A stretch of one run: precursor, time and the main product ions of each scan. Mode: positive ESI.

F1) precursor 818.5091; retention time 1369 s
| n | M/Z | Abundance |
| --- | --- | --- |
| 1 | 86.048 | 92 |
| 2 | 146.982 | 117 |
| 3 | 184.056 | 1000 |
| 4 | 185.074 | 100 |
| 5 | 222.083 | 56 |
| 6 | 521.209 | 38 |
| 7 | 547.388 | 66 |
| 8 | 569.494 | 303 |
| 9 | 637.483 | 142 |
| 10 | 693.549 | 160 |
| 11 | 696.612 | 75 |
| 12 | 752.513 | 246 |
| 13 | 752.912 | 45 |
| 14 | 761.585 | 92 |

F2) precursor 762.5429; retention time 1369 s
| n | M/Z | Abundance |
| --- | --- | --- |
| 1 | 86.071 | 71 |
| 2 | 104.144 | 16 |
| 3 | 124.967 | 11 |
| 4 | 146.942 | 17 |
| 5 | 183.973 | 1000 |
| 6 | 185.064 | 70 |
| 7 | 186.059 | 27 |
| 8 | 489.901 | 15 |
| 9 | 578.639 | 25 |
| 10 | 579.564 | 149 |
| 11 | 621.497 | 171 |
| 12 | 622.162 | 12 |
| 13 | 703.441 | 20 |
| 14 | 703.790 | 17 |

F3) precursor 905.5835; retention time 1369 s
| n | M/Z | Abundance |
| --- | --- | --- |
| 1 | 161.036 | 128 |
| 2 | 265.215 | 135 |
| 3 | 267.274 | 642 |
| 4 | 286.740 | 139 |
| 5 | 310.299 | 348 |
| 6 | 340.333 | 235 |
| 7 | 365.174 | 143 |
| 8 | 540.541 | 700 |
| 9 | 626.370 | 158 |
| 10 | 627.438 | 306 |
| 11 | 628.610 | 1000 |
| 12 | 664.157 | 174 |
| 13 | 664.524 | 345 |
| 14 | 723.553 | 280 |

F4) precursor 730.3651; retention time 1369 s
| n | M/Z | Abundance |
| --- | --- | --- |
| 1 | 88.067 | 138 |
| 2 | 183.904 | 1000 |
| 3 | 450.352 | 23 |
| 4 | 468.387 | 60 |
| 5 | 502.389 | 28 |
| 6 | 547.532 | 29 |

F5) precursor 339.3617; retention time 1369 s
| n | M/Z | Abundance |
| --- | --- | --- |
| 1 | 54.975 | 341 |
| 2 | 56.946 | 1000 |
| 3 | 69.099 | 939 |
| 4 | 81.104 | 506 |
| 5 | 83.055 | 925 |
| 6 | 85.047 | 365 |
| 7 | 97.048 | 981 |
| 8 | 109.134 | 352 |
| 9 | 121.035 | 305 |
| 10 | 135.151 | 421 |
| 11 | 149.043 | 279 |
| 12 | 283.199 | 748 |
| 13 | 304.360 | 474 |
| 14 | 322.286 | 478 |

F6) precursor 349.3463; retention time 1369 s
| n | M/Z | Abundance |
| --- | --- | --- |
| 1 | 56.954 | 851 |
| 2 | 68.996 | 771 |
| 3 | 71.053 | 389 |
| 4 | 81.025 | 437 |
| 5 | 83.073 | 689 |
| 6 | 95.066 | 436 |
| 7 | 97.086 | 947 |
| 8 | 109.060 | 313 |
| 9 | 111.096 | 468 |
| 10 | 135.064 | 305 |
| 11 | 147.092 | 1000 |
| 12 | 149.000 | 493 |
| 13 | 167.006 | 300 |
| 14 | 228.917 | 329 |

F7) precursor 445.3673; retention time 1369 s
| n | M/Z | Abundance |
| --- | --- | --- |
| 1 | 56.941 | 173 |
| 2 | 72.988 | 340 |
| 3 | 90.936 | 214 |
| 4 | 98.989 | 823 |
| 5 | 139.064 | 352 |
| 6 | 148.999 | 258 |
| 7 | 167.012 | 192 |
| 8 | 203.053 | 386 |
| 9 | 204.071 | 505 |
| 10 | 205.098 | 249 |
| 11 | 342.009 | 237 |
| 12 | 359.091 | 369 |
| 13 | 359.938 | 1000 |
| 14 | 428.411 | 459 |

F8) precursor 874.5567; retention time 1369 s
| n | M/Z | Abundance |
| --- | --- | --- |
| 1 | 86.095 | 127 |
| 2 | 87.063 | 207 |
| 3 | 162.950 | 23 |
| 4 | 180.960 | 23 |
| 5 | 184.108 | 627 |
| 6 | 240.183 | 23 |
| 7 | 299.175 | 41 |
| 8 | 405.154 | 105 |
| 9 | 464.298 | 1000 |
| 10 | 482.365 | 109 |
| 11 | 547.132 | 21 |
| 12 | 572.206 | 18 |
| 13 | 576.318 | 522 |
| 14 | 842.569 | 86 |

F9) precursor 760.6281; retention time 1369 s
| n | M/Z | Abundance |
| --- | --- | --- |
| 1 | 86.075 | 98 |
| 2 | 124.966 | 16 |
| 3 | 146.944 | 99 |
| 4 | 184.046 | 1000 |
| 5 | 185.076 | 39 |
| 6 | 186.102 | 27 |
| 7 | 522.450 | 15 |
| 8 | 555.485 | 13 |
| 9 | 577.168 | 14 |
| 10 | 577.631 | 924 |
| 11 | 701.641 | 231 |

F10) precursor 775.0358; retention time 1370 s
| n | M/Z | Abundance |
| --- | --- | --- |
| 1 | 184.085 | 1000 |
| 2 | 383.687 | 326 |
| 3 | 424.790 | 227 |
| 4 | 425.711 | 411 |
| 5 | 467.826 | 440 |
| 6 | 482.844 | 207 |
| 7 | 509.996 | 729 |
| 8 | 513.770 | 369 |
| 9 | 541.961 | 210 |
| 10 | 563.805 | 175 |
| 11 | 577.955 | 303 |
| 12 | 590.885 | 224 |
| 13 | 604.995 | 301 |
| 14 | 714.997 | 444 |

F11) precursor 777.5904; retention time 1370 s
| n | M/Z | Abundance |
| --- | --- | --- |
| 1 | 86.110 | 83 |
| 2 | 124.880 | 13 |
| 3 | 146.957 | 25 |
| 4 | 184.018 | 1000 |
| 5 | 185.031 | 34 |
| 6 | 186.016 | 31 |
| 7 | 239.197 | 11 |
| 8 | 512.913 | 18 |
| 9 | 545.157 | 12 |
| 10 | 593.467 | 19 |
| 11 | 594.410 | 164 |
| 12 | 595.012 | 13 |
| 13 | 717.523 | 11 |
| 14 | 718.510 | 57 |

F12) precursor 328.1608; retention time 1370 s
| n | M/Z | Abundance |
| --- | --- | --- |
| 1 | 56.908 | 106 |
| 2 | 62.014 | 57 |
| 3 | 70.998 | 93 |
| 4 | 73.024 | 91 |
| 5 | 83.114 | 133 |
| 6 | 85.040 | 56 |
| 7 | 91.088 | 113 |
| 8 | 98.965 | 170 |
| 9 | 123.004 | 54 |
| 10 | 221.062 | 736 |
| 11 | 225.128 | 253 |
| 12 | 234.088 | 77 |
| 13 | 239.017 | 1000 |
| 14 | 310.183 | 73 |

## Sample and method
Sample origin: Homo sapiens
Acquired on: Orbitrap Eclipse
Sample: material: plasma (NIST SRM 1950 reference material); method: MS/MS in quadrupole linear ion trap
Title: Maximizing MS/MS Acquisition for Lipidomics Using Capillary Separation and Orbitrap Tribrid Mass Spectrometer
Tags: lipidomics, nanoLC, tribrid instrument
